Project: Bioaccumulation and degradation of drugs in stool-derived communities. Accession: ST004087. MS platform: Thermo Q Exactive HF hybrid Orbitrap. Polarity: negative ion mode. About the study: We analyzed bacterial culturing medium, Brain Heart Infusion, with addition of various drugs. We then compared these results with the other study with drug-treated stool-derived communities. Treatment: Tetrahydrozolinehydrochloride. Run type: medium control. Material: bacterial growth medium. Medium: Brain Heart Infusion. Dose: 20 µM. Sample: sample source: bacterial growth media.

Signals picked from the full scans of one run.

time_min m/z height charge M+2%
2.25 102.019 1.3e5 - -
2.26 330.113 1.3e6 - -
2.26 328.094 9.1e5 - -
2.26 200.067 8.9e5 - -
2.26 221.024 8.3e5 - -
2.26 392.212 6.5e5 - -
2.26 170.056 6.4e5 - -
2.26 238.041 6.1e5 - -
2.26 362.186 5.6e5 - -
2.26 334.177 4.2e5 - -
2.26 488.262 4.2e5 - -
2.26 373.177 3.4e5 - -
2.26 290.104 3.1e5 - -
2.26 309.109 2.3e5 - -
2.26 284.125 1.7e5 - -
2.26 217.083 1.7e5 - -
2.26 160.804 1.4e6 - -
2.26 286.141 1.4e6 - -
2.26 182.031 1.2e6 - -
2.26 205.839 1.0e6 - -
2.26 245.114 1.0e6 - -
2.26 252.057 9.3e5 - -
2.26 369.178 8.5e5 - -
2.26 217.030 7.5e5 - -
2.26 299.102 7.4e5 - -
2.26 366.180 7.3e5 - -
2.26 247.049 6.4e5 - -
2.26 300.157 5.8e5 - -
2.26 160.834 5.7e5 - -
2.26 370.154 5.6e5 - -
2.26 160.835 5.6e5 - -
2.26 527.192 5.5e5 - -
2.26 231.098 5.4e5 - -
2.26 160.850 4.2e5 - -
2.26 215.067 4.1e5 - -
2.26 316.151 4.1e5 - -
2.26 152.002 4.0e5 - -
2.26 330.167 3.5e5 - -
2.26 254.067 3.5e5 - -
2.26 423.181 3.5e5 - -
